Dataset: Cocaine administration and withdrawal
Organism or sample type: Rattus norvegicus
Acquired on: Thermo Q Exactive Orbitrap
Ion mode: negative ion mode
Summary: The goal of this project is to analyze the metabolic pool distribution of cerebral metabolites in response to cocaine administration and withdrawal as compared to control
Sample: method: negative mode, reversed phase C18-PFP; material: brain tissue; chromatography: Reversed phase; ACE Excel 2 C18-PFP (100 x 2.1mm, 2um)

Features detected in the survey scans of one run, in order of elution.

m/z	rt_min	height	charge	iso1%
222.1	0.68	4.8e4	-	-
149.1	0.68	4.1e4	-	-
307.2	0.68	4.0e4	-	-
285.0	0.68	3.7e4	-	-
130.0	0.68	2.7e4	-	-
116.1	0.68	2.4e4	-	-
539.9	0.68	2.2e4	-	-
887.7	0.68	2.1e4	-	-
423.0	0.68	2.1e4	-	-
660.9	0.68	2.1e4	-	-
159.0	0.68	2.0e4	-	-
859.3	0.68	1.9e4	-	-
364.1	0.68	1.8e4	-	-
741.7	0.68	1.7e4	-	-
278.1	0.68	1.7e4	-	-
115.1	0.68	1.6e4	-	-
413.0	0.68	1.6e4	-	-
147.1	0.68	1.5e4	-	-
166.1	0.69	4.2e4	-	-
350.1	0.69	4.0e4	-	-
231.1	0.69	3.4e4	-	-
103.0	0.69	2.7e4	-	-
363.0	0.69	2.2e4	-	-
175.1	0.69	2.1e4	-	-
629.1	0.69	2.1e4	-	-
424.0	0.69	2.1e4	-	-
157.1	0.69	1.9e4	-	-
362.0	0.69	1.7e4	-	-
203.0	0.69	1.7e4	-	-
151.1	0.69	1.6e4	-	-
584.8	0.69	1.4e4	-	-
322.1	0.69	1.4e4	-	-
520.9	0.69	1.3e4	-	-
556.0	0.69	8.6e3	-	-
354.0	0.70	4.8e4	-	-
314.2	0.70	3.1e4	-	-
250.2	0.70	2.4e4	-	-
390.7	0.70	2.2e4	-	-
194.1	0.70	1.8e4	-	-
195.2	0.70	1.8e4	-	-
274.1	0.70	1.7e4	-	-
241.3	0.70	1.0e4	-	-
379.0	0.71	3.8e4	-	-
375.1	0.71	3.3e4	-	-
189.0	0.71	3.2e4	-	-
349.1	0.71	2.9e4	-	-
721.0	0.71	1.5e4	-	-
563.0	0.71	1.2e4	-	-
543.0	0.71	1.1e4	-	-
543.9	0.71	4.8e4	1	15
882.6	0.71	3.7e4	-	-
714.5	0.71	3.5e4	-	-
524.8	0.71	2.5e4	-	-
502.1	0.72	5.2e4	-	-
844.2	0.72	3.8e4	-	-
501.1	0.72	8.2e3	-	-
669.4	0.73	2.0e4	-	-
689.0	0.73	1.8e4	-	-
328.0	0.73	1.5e4	-	-
470.1	0.73	1.0e4	-	-
97.0	0.73	9.4e3	-	-
539.0	0.73	8.7e3	-	-
321.9	0.73	4.4e4	-	-
183.0	0.73	3.8e4	-	-
702.0	0.73	1.3e4	-	-
265.1	0.73	9.6e3	-	-
384.0	0.73	8.0e3	-	-
554.1	0.73	7.5e3	-	-
323.1	0.74	1.8e4	-	-
721.1	0.74	1.2e4	1	36
280.9	0.75	3.7e4	-	-
697.1	0.75	2.3e4	-	-
856.8	0.75	1.8e4	1	31
523.2	0.75	1.4e4	-	-
665.0	0.75	8.7e3	-	-
780.8	0.75	8.5e3	-	-
696.1	0.75	7.8e3	-	-
206.0	0.75	6.5e3	-	-
355.2	0.75	2.6e4	1	34
247.0	0.75	2.1e4	-	-
456.0	0.75	1.8e4	-	-
439.1	0.75	1.7e4	-	-
562.1	0.75	1.7e4	-	-
291.2	0.75	1.6e4	-	-
353.2	0.75	9.1e3	-	-
705.0	0.75	7.8e3	-	-
786.0	0.75	7.5e3	1	58
612.1	0.75	7.4e3	1	63
326.1	0.75	6.4e3	-	-
354.2	0.76	3.1e4	-	-
375.1	0.76	2.3e4	-	-
353.0	0.76	1.5e4	-	-
423.1	0.76	9.5e3	-	-
707.1	0.76	7.4e3	-	-
188.1	0.76	7.3e3	-	-
215.2	0.76	6.1e3	-	-
158.0	0.77	4.0e4	-	-
845.0	0.77	3.8e4	1	34
485.0	0.77	2.1e4	1	27
567.0	0.77	1.5e4	1	41
283.2	0.77	1.5e4	-	-
658.1	0.78	2.6e4	1	29
233.2	0.78	1.3e4	1	22
159.1	0.78	1.0e4	-	-
316.2	0.78	3.7e4	1	21
365.1	0.78	1.8e4	-	-
729.1	0.78	8.7e3	1	34
144.1	0.79	2.4e4	-	-
443.0	0.79	1.5e4	-	-
372.1	0.79	1.4e4	1	28
367.1	0.79	9.0e3	1	29
278.2	0.80	2.4e4	1	15
478.8	0.80	1.9e4	1	19
448.2	0.80	1.6e4	-	-
648.0	0.80	1.2e4	-	-
649.1	0.80	9.3e3	1	39
538.2	0.80	8.5e3	-	-
160.1	0.80	7.2e3	-	-
597.3	0.80	7.0e3	-	-
195.1	0.80	6.3e3	-	-
527.1	0.80	6.2e3	-	-
251.1	0.81	2.7e4	-	-
506.3	0.81	2.4e4	-	-
531.7	0.81	2.1e4	1	20
351.1	0.81	1.7e4	-	-
528.0	0.81	1.3e4	1	54
274.2	0.81	1.1e4	-	-
242.1	0.81	1.1e4	-	-
259.1	0.81	1.1e4	-	-
470.0	0.81	8.9e3	1	38
216.1	0.81	8.9e3	-	-
196.1	0.81	8.5e3	-	-
366.1	0.81	8.3e3	-	-
464.2	0.81	6.6e3	-	-
302.2	0.81	6.4e3	-	-
441.1	0.81	6.1e3	-	-
756.8	0.81	3.8e4	1	19
239.2	0.81	1.2e4	1	25
296.1	0.81	9.0e3	-	-
267.1	0.81	8.8e3	-	-
113.0	0.81	8.5e3	-	-
313.1	0.81	7.5e3	-	-
335.1	0.83	1.8e4	1	23
601.2	0.83	1.7e4	-	-
425.0	0.83	3.2e4	1	31
256.2	0.83	2.5e4	1	16
383.2	0.83	2.1e4	1	18
342.1	0.83	8.9e3	-	-
839.2	0.83	6.5e3	-	-
549.0	0.84	4.5e4	1	35
201.1	0.84	8.6e3	-	-
181.1	0.84	7.4e3	-	-
194.1	0.85	6.9e3	-	-
892.9	0.86	3.4e4	1	38
197.1	0.87	1.9e4	1	17
700.2	0.87	8.5e3	1	67
548.4	0.87	8.3e3	-	-
770.1	0.87	1.6e4	1	47
196.1	0.87	1.2e4	-	-
620.0	0.87	1.0e4	-	-
292.1	0.87	9.4e3	1	22
334.2	0.87	7.0e3	-	-
321.0	0.87	6.1e3	-	-
288.2	0.88	8.4e3	-	-
683.0	0.88	7.1e3	1	43
215.1	0.88	6.6e3	-	-
325.2	0.88	6.4e3	-	-
222.0	0.89	4.2e4	1	12
236.1	0.89	1.3e4	-	-
359.1	0.90	2.4e4	1	23
206.1	0.90	6.2e3	-	-
208.1	0.90	2.4e4	1	14
276.0	0.90	1.3e4	-	-
455.9	0.91	1.3e4	-	-
647.1	0.91	9.1e3	1	34
387.0	0.92	2.9e4	1	23
817.1	0.92	2.4e4	1	37
262.1	0.92	1.0e4	-	-
414.0	0.92	8.6e3	-	-
839.2	0.94	8.4e3	1	39
382.2	0.94	5.2e4	1	20
710.9	0.94	1.7e4	1	38
763.2	0.94	1.4e4	1	33
605.1	0.94	9.2e3	1	25
545.2	0.94	7.4e3	-	-
318.1	0.95	1.3e4	1	22
873.9	0.95	7.3e3	-	-
294.1	0.97	1.5e4	1	16
222.0	0.97	1.2e4	-	-
199.1	0.97	1.1e4	-	-
419.1	0.97	8.4e3	1	20
513.2	0.98	9.1e3	1	13
333.1	0.98	8.9e3	1	20
228.1	0.98	7.1e3	-	-
309.1	0.99	1.1e4	1	28
346.2	0.99	9.0e3	-	-
540.2	0.99	8.9e3	1	36
461.1	0.99	7.7e3	-	-
265.2	1.00	1.6e4	-	-
167.0	1.00	1.2e4	-	-
123.0	1.01	2.4e4	1	15
833.1	1.01	7.3e3	1	34
949.2	1.01	1.7e4	1	40
711.0	1.01	1.1e4	-	-
587.0	1.01	7.7e3	-	-
605.0	1.01	7.1e3	-	-
201.1	1.02	4.9e4	1	14
867.1	1.02	4.4e4	1	34
357.1	1.02	1.8e4	-	-
187.1	1.02	8.6e3	-	-
205.1	1.02	6.7e3	-	-
853.1	1.02	6.4e3	1	53
305.1	1.03	3.5e4	1	11
245.1	1.03	2.2e4	1	14
971.2	1.03	1.4e4	1	36
866.5	1.03	6.8e3	-	-
542.3	1.04	6.8e3	1	29
487.0	1.04	6.3e3	1	26
111.1	1.04	1.3e4	-	-
847.1	1.04	1.0e4	1	47
372.1	1.05	2.6e4	1	30
243.0	1.05	2.3e4	-	-
342.1	1.07	2.4e4	1	25
303.1	1.07	1.3e4	-	-
858.2	1.07	9.5e3	1	47
249.1	1.07	9.2e3	1	25
163.1	1.07	8.2e3	-	-
341.0	1.07	7.9e3	-	-
441.2	1.07	7.4e3	1	45
134.1	1.07	7.0e3	-	-
340.6	1.07	1.3e4	-	-
296.9	1.07	1.2e4	1	16
299.1	1.07	9.7e3	-	-
817.2	1.07	9.5e3	1	36
299.9	1.08	4.9e4	1	20
154.1	1.08	8.0e3	-	-
302.3	1.08	7.6e3	-	-
310.1	1.08	7.2e3	1	32
345.2	1.08	6.5e3	1	30
262.1	1.09	1.2e4	1	16
975.7	1.09	1.2e4	-	-
631.2	1.09	7.3e3	1	51
349.2	1.10	5.2e4	1	18
501.2	1.10	1.7e4	1	33
230.1	1.10	1.4e4	1	24
977.1	1.10	8.4e3	-	-
245.1	1.11	6.2e3	-	-
413.2	1.11	1.9e4	-	-
145.0	1.11	1.1e4	-	-
872.9	1.11	1.1e4	1	31
767.0	1.11	1.1e4	-	-
217.1	1.11	8.5e3	1	18
253.0	1.12	3.2e4	-	-
121.0	1.13	2.4e4	-	-
271.0	1.13	1.3e4	-	-
507.1	1.13	9.2e3	1	31
242.1	1.14	1.3e4	1	19
165.0	1.15	3.8e4	1	13
254.1	1.15	1.4e4	-	-
849.0	1.15	7.1e3	1	35
299.1	1.18	3.7e4	1	12
309.1	1.18	1.2e4	1	17
358.2	1.18	6.4e3	-	-
190.0	1.19	7.4e3	-	-
355.1	1.20	2.2e4	1	22
346.1	1.20	1.4e4	1	26
632.1	1.20	1.3e4	1	39
286.0	1.20	1.3e4	-	-
553.0	1.20	1.0e4	1	28
995.9	1.20	9.8e3	1	71
767.0	1.21	1.1e4	-	-
322.2	1.21	6.3e3	1	22
233.1	1.22	1.3e4	1	13
577.3	1.22	2.2e4	1	29
542.2	1.23	7.5e3	1	40
276.1	1.24	4.9e4	-	-
963.0	1.24	2.7e4	1	29
248.1	1.24	1.6e4	1	22
925.2	1.24	1.4e4	-	-
114.1	1.24	6.4e3	-	-
187.1	1.24	6.2e3	-	-
359.1	1.25	2.4e4	-	-
216.1	1.25	1.7e4	1	23
536.1	1.25	7.9e3	1	26
316.0	1.26	2.9e4	1	18
736.4	1.26	1.1e4	-	-
167.2	1.26	8.2e3	-	-
203.1	1.26	7.5e3	1	23
244.1	1.26	6.1e3	-	-
758.2	1.26	2.2e4	1	28
329.2	1.26	1.2e4	-	-
564.2	1.26	1.2e4	1	37
360.3	1.26	1.1e4	-	-
287.1	1.26	1.1e4	-	-
196.1	1.26	1.0e4	-	-
383.2	1.26	9.1e3	1	38
154.0	1.26	8.2e3	-	-
399.2	1.26	8.0e3	1	32
377.0	1.26	6.5e3	1	27
747.1	1.27	1.2e4	1	48
405.2	1.27	7.6e3	-	-
330.1	1.27	6.1e3	1	27
358.1	1.28	2.7e4	-	-
494.2	1.30	4.4e4	1	15
191.1	1.30	1.0e4	-	-
236.0	1.31	2.3e4	-	-
162.1	1.31	1.3e4	-	-
277.1	1.31	1.2e4	-	-
235.1	1.31	7.6e3	-	-
205.2	1.31	6.5e3	-	-
465.9	1.32	2.1e4	1	21
192.1	1.32	7.0e3	-	-
929.1	1.33	8.3e3	-	-
461.2	1.33	1.1e4	1	26
243.1	1.34	2.6e4	-	-
230.2	1.34	7.1e3	-	-
396.3	1.34	6.0e3	-	-
575.2	1.35	4.0e4	-	-
215.1	1.36	9.1e3	1	22
233.1	1.36	6.2e3	-	-
656.3	1.37	3.7e4	1	20
398.2	1.37	1.7e4	-	-
499.3	1.37	9.8e3	-	-
137.0	1.37	9.1e3	-	-
582.3	1.37	7.7e3	-	-
273.1	1.38	2.1e4	-	-
370.1	1.38	1.6e4	1	12
491.3	1.38	1.1e4	1	19
841.3	1.38	2.7e4	-	-
473.1	1.38	6.9e3	1	15
344.1	1.39	4.5e4	1	12
883.9	1.39	1.9e4	-	-
922.8	1.39	7.9e3	1	45
224.1	1.40	2.8e4	-	-
556.4	1.40	1.4e4	-	-
964.7	1.40	1.3e4	-	-
399.2	1.40	1.3e4	-	-
503.1	1.40	1.2e4	1	46
148.1	1.40	8.9e3	-	-
266.1	1.41	3.6e4	1	24
274.1	1.41	3.1e4	-	-
188.1	1.41	2.6e4	1	13
401.2	1.41	2.6e4	1	28
358.1	1.41	2.0e4	-	-
661.8	1.41	1.2e4	1	32
116.0	1.41	1.1e4	-	-
581.1	1.41	7.7e3	-	-
272.2	1.41	6.2e3	-	-
857.8	1.41	7.2e3	-	-
815.5	1.41	6.2e3	-	-
194.1	1.42	3.7e4	1	20
352.2	1.42	1.3e4	1	24
440.2	1.42	1.1e4	-	-
237.2	1.42	1.1e4	-	-
215.1	1.42	7.0e3	-	-
481.1	1.43	1.9e4	-	-
482.0	1.43	1.7e4	-	-
473.2	1.43	7.3e3	-	-
433.3	1.43	7.2e3	-	-
467.2	1.43	6.9e3	-	-
225.1	1.43	6.1e3	-	-
288.9	1.43	4.0e4	1	20
386.2	1.43	2.8e4	1	17
155.1	1.43	1.8e4	1	17
281.2	1.43	1.1e4	1	27
370.3	1.43	9.6e3	-	-
521.3	1.43	8.7e3	-	-
200.2	1.43	8.6e3	-	-
341.1	1.43	6.9e3	-	-
495.1	1.43	6.5e3	1	32
178.2	1.43	6.1e3	-	-
329.1	1.44	3.1e4	1	34
374.2	1.44	2.8e4	1	17
464.9	1.44	9.5e3	1	17
412.3	1.44	6.8e3	-	-
174.2	1.44	6.1e3	-	-
179.0	1.45	3.4e4	1	12
423.0	1.45	2.5e4	1	39
585.9	1.45	1.9e4	-	-
404.2	1.45	1.1e4	-	-
342.1	1.45	3.6e4	1	25
381.2	1.45	3.0e4	1	27
310.1	1.45	2.8e4	1	19
461.3	1.45	1.4e4	-	-
560.8	1.45	9.4e3	-	-
554.0	1.45	9.0e3	1	53
547.3	1.46	1.2e4	-	-
146.1	1.46	1.2e4	-	-
528.7	1.46	1.0e4	-	-
563.2	1.46	6.1e3	-	-
380.2	1.47	5.2e4	-	-
116.0	1.47	2.2e4	1	12
302.0	1.47	1.0e4	-	-
678.2	1.47	8.4e3	-	-
232.0	1.47	4.8e4	1	15
257.1	1.47	3.6e4	1	16
476.0	1.47	3.3e4	-	-
422.2	1.47	1.2e4	-	-
490.1	1.47	9.0e3	-	-
622.3	1.47	6.1e3	-	-
